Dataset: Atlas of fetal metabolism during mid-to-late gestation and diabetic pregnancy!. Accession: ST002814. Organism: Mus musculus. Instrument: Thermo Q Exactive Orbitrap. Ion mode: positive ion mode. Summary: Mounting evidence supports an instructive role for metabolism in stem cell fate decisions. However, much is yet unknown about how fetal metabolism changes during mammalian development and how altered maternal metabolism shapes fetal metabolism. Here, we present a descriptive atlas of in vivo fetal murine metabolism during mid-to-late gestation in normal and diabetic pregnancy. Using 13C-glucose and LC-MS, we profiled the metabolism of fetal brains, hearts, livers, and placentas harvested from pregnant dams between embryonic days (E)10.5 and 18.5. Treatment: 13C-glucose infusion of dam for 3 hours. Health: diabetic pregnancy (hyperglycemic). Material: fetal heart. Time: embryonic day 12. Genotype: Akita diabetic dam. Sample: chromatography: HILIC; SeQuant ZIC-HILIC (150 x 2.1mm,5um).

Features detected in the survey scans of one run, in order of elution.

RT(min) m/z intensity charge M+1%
5.55 215.1021 1.6e4 - -
5.55 235.1279 1.6e4 - -
5.55 304.1492 1.5e4 - -
5.60 282.1187 1.8e5 1 13
5.60 194.1018 1.4e5 - -
5.60 266.0738 1.4e5 1 12
5.60 269.1346 9.7e4 - -
5.60 217.0674 6.2e4 - -
5.60 341.1727 6.0e4 - -
5.60 482.1533 5.7e4 - -
5.60 395.1406 5.6e4 - -
5.60 286.1135 4.3e4 - -
5.60 352.1698 3.9e4 - -
5.60 255.1190 3.9e4 - -
5.60 319.1127 3.2e4 - -
5.60 244.1103 3.2e4 - -
5.60 245.0761 1.8e4 - -
5.60 274.1750 1.7e4 - -
5.66 267.0578 9.6e4 - -
5.66 244.1280 6.3e4 - -
5.66 216.1224 5.1e4 - -
5.66 477.1606 4.2e4 - -
5.66 381.1785 3.6e4 - -
5.66 422.1806 3.3e4 - -
5.66 235.0919 2.9e4 - -
5.66 162.0496 2.9e4 - -
5.66 171.0889 2.3e4 - -
5.66 181.0490 2.3e4 - -
5.66 457.1092 2.1e4 - -
5.66 145.0968 1.9e4 - -
5.66 212.0680 1.8e4 - -
5.66 174.9973 1.6e4 - -
5.66 84.0812 1.6e4 - -
5.66 504.1351 1.2e4 - -
5.71 70.0656 2.3e5 - -
5.71 240.1082 2.5e4 - -
5.71 478.1449 2.1e4 - -
5.71 808.1424 1.8e4 - -
5.77 267.1190 1.6e5 - -
5.77 116.0352 1.4e5 - -
5.77 316.1144 9.1e4 - -
5.77 359.1546 8.2e4 - -
5.77 786.1612 6.4e4 - -
5.77 190.0120 4.3e4 - -
5.77 404.1468 3.2e4 - -
5.77 273.0471 2.2e4 - -
5.77 185.1644 2.1e4 - -
5.77 245.1487 1.9e4 - -
5.82 174.0381 1.3e5 - -
5.82 203.1385 1.2e5 - -
5.82 422.1575 8.4e4 - -
5.82 203.1019 6.4e4 - -
5.82 257.0733 5.4e4 - -
5.82 371.1207 3.9e4 - -
5.82 212.0139 3.7e4 - -
5.88 116.0795 1.6e5 - -
5.88 115.0503 1.5e5 - -
5.88 248.1231 1.3e5 - -
5.88 116.1712 9.8e4 - -
5.88 253.1150 8.3e4 - -
5.88 211.1046 5.7e4 - -
5.88 212.1758 4.7e4 - -
5.88 217.1176 3.6e4 - -
5.88 163.0384 3.5e4 - -
5.88 428.2050 2.9e4 - -
5.88 224.0909 2.7e4 - -
5.88 350.1543 2.5e4 - -
5.93 731.2372 1.5e5 1 50
5.93 445.1632 1.4e5 1 18
5.93 354.2009 1.2e5 - -
5.93 286.1750 1.1e5 - -
5.93 309.1466 1.1e5 - -
5.93 397.3409 9.2e4 - -
5.93 120.0840 8.8e4 - -
5.93 147.0436 6.1e4 - -
5.93 498.2785 5.8e4 - -
5.93 272.0788 5.7e4 - -
5.93 220.0365 3.3e4 - -
5.93 243.1080 3.1e4 - -
5.93 173.0805 2.5e4 - -
5.93 390.1593 2.3e4 - -
5.93 216.0658 1.7e4 - -
5.93 325.1422 1.5e4 - -
5.98 343.2326 1.9e5 1 18
5.98 254.1227 1.1e5 - -
5.98 226.0443 1.1e5 - -
5.98 117.0694 9.9e4 - -
5.98 306.0798 8.9e4 - -
5.98 117.0874 8.8e4 - -
5.98 204.0625 7.5e4 - -
5.98 260.1959 7.3e4 - -
5.98 154.0261 6.8e4 - -
5.98 119.0489 4.6e4 - -
5.98 212.1784 4.2e4 - -
5.98 279.1000 3.6e4 - -
5.98 245.1235 3.2e4 - -
5.98 399.1606 3.2e4 - -
5.98 90.0553 3.1e4 - -
5.98 387.1415 2.8e4 - -
5.98 322.0534 2.7e4 - -
5.98 168.0684 2.7e4 - -
5.98 213.1590 2.5e4 - -
6.03 198.0884 1.2e5 - -
6.03 157.0969 6.6e4 - -
6.03 123.0440 5.2e4 - -
6.09 284.0979 1.5e5 - -
6.09 369.2118 1.2e5 - -
6.09 172.1200 1.0e5 - -
6.09 154.0439 4.3e4 - -
6.09 91.2859 2.8e4 - -
6.14 143.0812 2.1e5 - -
6.14 188.0346 1.9e5 - -
6.14 161.0915 1.3e5 - -
6.14 116.0968 9.3e4 - -
6.14 219.1332 5.3e4 - -
6.14 386.0971 5.2e4 - -
6.14 284.2849 4.7e4 - -
6.14 398.3443 3.2e4 - -
6.14 274.2116 2.5e4 - -
6.19 162.1688 1.9e5 - -
6.19 364.1159 1.4e5 - -
6.19 201.1227 1.2e5 - -
6.19 134.0807 9.5e4 - -
6.19 139.0175 5.7e4 - -
6.25 162.1250 2.3e5 - -
6.25 162.0971 1.7e5 - -
6.25 247.1282 7.1e4 - -
6.25 130.1588 6.3e4 - -
6.25 393.1673 5.5e4 - -
6.25 123.0403 3.4e4 - -
6.25 408.1763 3.2e4 - -
6.25 74.0969 2.2e4 - -
6.30 161.1299 1.7e5 - -
6.30 385.1271 1.1e5 - -
6.30 213.0629 8.5e4 - -
6.30 221.0179 5.9e4 - -
6.30 362.1198 5.1e4 - -
6.30 175.0578 3.8e4 - -
6.30 112.0757 2.7e4 - -
6.35 162.0819 1.6e5 - -
6.35 160.1860 1.5e5 - -
6.35 160.0784 1.4e5 - -
6.35 160.1440 7.8e4 - -
6.35 181.0077 6.0e4 - -
6.35 192.1226 5.5e4 - -
6.35 102.0915 5.4e4 - -
6.35 386.1939 4.5e4 - -
6.35 178.1069 4.1e4 - -
6.35 167.1538 3.2e4 - -
6.35 152.1276 2.4e4 - -
6.41 199.0361 2.1e5 - -
6.41 480.1261 6.0e4 - -
6.41 183.0430 5.6e4 - -
6.41 212.1749 5.6e4 - -
6.41 144.1015 5.3e4 - -
6.41 291.0205 5.2e4 - -
6.41 344.0890 4.8e4 - -
6.41 502.1077 4.6e4 - -
6.41 298.2730 2.6e4 - -
6.41 104.0593 2.4e4 - -
6.46 262.1278 1.7e5 1 24
6.46 342.2010 4.6e4 - -
6.46 276.1949 4.4e4 - -
6.46 216.0625 4.3e4 - -
6.46 266.1225 4.0e4 - -
6.46 129.0657 3.6e4 - -
6.46 302.0986 3.3e4 - -
6.46 357.2120 2.8e4 - -
6.46 151.0963 2.2e4 - -
6.51 408.1423 1.8e5 1 16
6.51 563.5491 1.4e5 - -
6.51 260.0732 1.4e5 - -
6.51 209.0723 1.3e5 - -
6.51 210.0756 7.8e4 - -
6.51 430.1239 6.4e4 - -
6.51 297.2891 5.8e4 - -
6.51 206.0623 5.4e4 - -
6.51 202.0686 5.0e4 - -
6.51 246.1329 4.0e4 - -
6.51 352.1002 3.9e4 - -
6.51 504.3220 3.7e4 - -
6.51 300.3079 3.6e4 - -
6.51 404.2055 2.9e4 - -
6.51 275.1341 2.3e4 - -
6.51 191.1101 2.2e4 - -
6.56 132.0652 2.1e5 - -
6.56 717.0585 1.9e5 - -
6.56 212.0838 1.8e5 - -
6.56 709.0708 1.8e5 - -
6.56 322.1057 1.6e5 - -
6.56 289.0479 1.6e5 - -
6.56 256.1647 1.3e5 - -
6.56 204.1170 1.3e5 - -
6.56 213.0938 1.3e5 - -
6.56 238.0915 1.1e5 - -
6.56 719.0554 1.0e5 - -
6.56 212.0117 9.9e4 - -
6.56 141.9988 9.5e4 - -
6.56 307.0583 7.3e4 - -
6.56 145.0492 6.9e4 - -
